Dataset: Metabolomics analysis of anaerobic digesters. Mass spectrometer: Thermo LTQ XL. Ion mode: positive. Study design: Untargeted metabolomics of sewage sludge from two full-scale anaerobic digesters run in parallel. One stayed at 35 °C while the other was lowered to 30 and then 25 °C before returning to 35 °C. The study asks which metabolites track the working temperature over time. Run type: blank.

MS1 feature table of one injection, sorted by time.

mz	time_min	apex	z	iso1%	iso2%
120.966	19.71	8.6e3	-	-	-
74.096	19.73	1.4e5	-	-	-
164.124	19.73	1.1e4	-	-	-
114.893	19.73	8.8e3	-	-	-
210.170	19.73	5.5e3	-	-	-
222.005	19.74	6.9e3	-	-	-
223.989	19.74	5.6e3	-	-	-
164.095	19.76	1.1e4	-	-	-
158.986	19.76	1.0e4	-	-	-
139.989	19.76	8.7e3	-	-	-
193.143	19.76	7.9e3	-	-	-
81.044	19.76	6.1e3	-	-	-
411.321	19.77	5.4e3	-	-	-
321.130	19.77	5.3e3	-	-	-
200.026	19.79	6.0e3	-	-	-
124.095	19.80	1.7e4	-	-	-
269.101	19.82	9.5e3	-	-	-
217.049	19.82	9.2e3	-	-	-
130.058	19.82	8.2e3	-	-	-
75.099	19.82	7.8e3	-	-	-
330.336	19.82	7.2e3	-	-	-
165.109	19.83	3.2e5	-	-	-
213.934	19.83	6.0e3	-	-	-
158.153	19.85	7.1e3	-	-	-
406.202	19.86	6.3e3	-	-	-
199.001	19.88	1.1e4	-	-	-
419.276	19.88	1.0e4	-	-	-
194.520	19.88	7.4e3	-	-	-
80.993	19.91	5.6e3	-	-	-
98.975	19.92	1.1e4	-	-	-
81.988	19.94	2.8e4	-	-	-
158.985	19.94	6.8e3	-	-	-
208.990	19.95	2.7e4	-	-	-
104.107	19.97	1.1e4	-	-	-
164.091	19.97	8.8e3	-	-	-
100.112	19.97	8.5e3	-	-	-
141.005	19.97	7.0e3	-	-	-
286.254	19.97	6.3e3	-	-	-
268.103	19.98	2.1e4	-	-	-
326.065	19.98	1.3e4	-	-	-
286.128	19.98	9.9e3	-	-	-
325.068	19.98	8.0e3	-	-	-
105.042	19.98	6.4e3	-	-	-
178.125	20.00	2.8e4	-	-	-
286.106	20.00	1.9e4	-	-	-
289.112	20.00	1.2e4	-	-	-
286.099	20.00	1.1e4	-	-	-
270.094	20.00	6.0e3	-	-	-
146.093	20.01	1.8e4	-	-	-
463.301	20.01	8.1e3	-	-	-
305.087	20.01	8.1e3	-	-	-
168.122	20.01	7.8e3	-	-	-
205.998	20.01	7.0e3	-	-	-
139.991	20.01	6.9e3	-	-	-
449.216	20.02	6.1e3	-	-	-
268.096	20.04	2.1e4	-	-	-
165.109	20.06	3.1e5	-	-	-
523.302	20.06	1.3e4	-	-	-
155.154	20.06	8.5e3	-	-	-
146.094	20.07	1.0e4	-	-	-
164.094	20.07	9.4e3	-	-	-
370.331	20.07	8.8e3	-	-	-
184.045	20.07	6.9e3	-	-	-
77.071	20.08	1.5e4	-	-	-
59.062	20.08	1.0e4	-	-	-
194.117	20.08	6.8e3	-	-	-
183.975	20.10	8.2e3	-	-	-
227.001	20.10	7.1e3	-	-	-
267.172	20.12	8.1e3	-	-	-
114.892	20.12	7.6e3	-	-	-
158.153	20.12	6.0e3	-	-	-
185.974	20.12	5.1e3	-	-	-
288.117	20.13	1.8e4	-	-	-
166.116	20.13	9.9e3	-	-	-
378.321	20.13	6.5e3	-	-	-
286.123	20.14	1.2e4	-	-	-
163.132	20.14	6.5e3	-	-	-
222.004	20.14	5.3e3	-	-	-
204.141	20.16	1.7e4	-	-	-
158.984	20.16	7.3e3	-	-	-
81.044	20.16	7.1e3	-	-	-
274.237	20.16	6.3e3	-	-	-
268.097	20.18	3.2e4	-	-	-
326.067	20.18	1.4e4	-	-	-
146.095	20.18	1.2e4	-	-	-
220.020	20.19	4.9e3	-	-	-
330.337	20.20	6.8e3	-	-	-
183.047	20.22	2.2e4	-	-	-
325.072	20.22	2.0e4	-	-	-
164.140	20.22	1.9e4	-	-	-
164.099	20.22	1.9e4	-	-	-
200.019	20.22	1.0e4	-	-	-
411.321	20.22	6.9e3	-	-	-
112.895	20.23	1.9e4	-	-	-
114.091	20.23	1.4e4	-	-	-
305.087	20.23	8.6e3	-	-	-
414.954	20.23	6.3e3	-	-	-
81.987	20.25	2.7e4	-	-	-
184.045	20.25	7.6e3	-	-	-
200.996	20.27	7.5e3	-	-	-
158.985	20.27	6.9e3	-	-	-
286.120	20.28	2.7e4	-	-	-
146.094	20.28	2.2e4	-	-	-
243.287	20.28	1.0e4	-	-	-
609.174	20.28	8.3e3	-	-	-
164.131	20.28	7.9e3	-	-	-
289.113	20.28	7.7e3	-	-	-
164.084	20.28	7.6e3	-	-	-
326.067	20.29	1.5e4	-	-	-
200.026	20.29	7.7e3	-	-	-
166.966	20.29	7.6e3	-	-	-
164.122	20.31	1.2e4	-	-	-
391.284	20.31	9.5e3	-	-	-
321.957	20.32	7.9e3	-	-	-
130.058	20.32	6.4e3	-	-	-
147.096	20.32	5.4e3	-	-	-
117.113	20.34	8.6e3	-	-	-
288.119	20.34	8.6e3	-	-	-
269.099	20.34	7.1e3	-	-	-
242.087	20.35	2.0e4	-	-	-
354.941	20.38	1.5e4	-	-	-
194.530	20.38	6.7e3	-	-	-
74.096	20.40	1.4e5	-	-	-
64.015	20.40	1.1e5	-	-	-
285.973	20.40	5.6e3	-	-	-
164.107	20.41	1.0e5	-	-	-
289.112	20.41	8.9e3	-	-	-
370.331	20.41	5.8e3	-	-	-
81.987	20.43	2.9e4	-	-	-
199.180	20.43	1.3e4	-	-	-
124.095	20.43	1.0e4	-	-	-
165.109	20.44	3.3e5	-	-	-
167.110	20.44	8.9e3	-	-	-
118.086	20.46	3.3e4	-	-	-
112.895	20.46	2.2e4	-	-	-
455.347	20.46	1.1e4	-	-	-
268.096	20.49	2.4e4	-	-	-
325.072	20.49	1.8e4	-	-	-
268.102	20.49	1.6e4	-	-	-
114.091	20.49	1.1e4	-	-	-
164.125	20.49	1.0e4	-	-	-
195.122	20.49	6.8e3	-	-	-
130.059	20.49	5.6e3	-	-	-
165.109	20.50	3.3e5	-	-	-
181.028	20.50	2.2e5	-	-	-
140.001	20.50	1.8e5	-	-	-
193.142	20.50	1.1e4	-	-	-
321.957	20.50	7.7e3	-	-	-
158.984	20.52	8.6e3	-	-	-
609.175	20.53	9.4e3	-	-	-
330.336	20.53	9.1e3	-	-	-
286.098	20.53	7.5e3	-	-	-
56.049	20.53	6.7e3	-	-	-
147.097	20.53	5.8e3	-	-	-
227.001	20.53	5.8e3	-	-	-
81.044	20.55	9.4e3	-	-	-
164.102	20.56	1.8e4	-	-	-
288.117	20.56	1.4e4	-	-	-
324.061	20.56	7.7e3	-	-	-
117.113	20.56	7.7e3	-	-	-
164.140	20.58	1.4e4	-	-	-
164.095	20.58	1.2e4	-	-	-
384.081	20.59	1.3e4	-	-	-
218.996	20.59	1.1e4	-	-	-
60.057	20.59	9.7e3	-	-	-
372.347	20.59	7.8e3	-	-	-
193.143	20.59	7.4e3	-	-	-
146.093	20.61	2.9e4	-	-	-
358.367	20.61	8.5e3	-	-	-
274.274	20.61	7.5e3	-	-	-
166.106	20.62	2.2e5	-	-	-
364.091	20.62	2.7e4	-	-	-
267.171	20.62	9.6e3	-	-	-
158.996	20.64	4.9e4	-	-	-
286.108	20.64	2.3e4	-	-	-
172.152	20.64	6.6e3	-	-	-
256.951	20.64	6.3e3	-	-	-
114.892	20.65	8.6e3	-	-	-
155.154	20.67	8.0e3	-	-	-
100.112	20.67	6.8e3	-	-	-
140.001	20.68	2.1e5	-	-	-
112.895	20.70	1.9e4	-	-	-
166.114	20.70	1.7e4	-	-	-
167.110	20.71	1.1e4	-	-	-
82.970	20.71	8.1e3	-	-	-
206.120	20.71	6.7e3	-	-	-
164.119	20.73	2.1e4	-	-	-
182.947	20.73	9.2e3	-	-	-
81.044	20.73	9.1e3	-	-	-
164.082	20.73	8.8e3	-	-	-
378.322	20.73	5.4e3	-	-	-
325.072	20.76	2.0e4	-	-	-
114.091	20.76	1.8e4	-	-	-
384.082	20.76	1.5e4	-	-	-
204.015	20.76	1.1e4	-	-	-
286.127	20.76	8.9e3	-	-	-
164.140	20.77	1.8e4	-	-	-
61.047	20.77	6.8e3	-	-	-
289.112	20.79	1.1e4	-	-	-
95.060	20.79	6.6e3	-	-	-
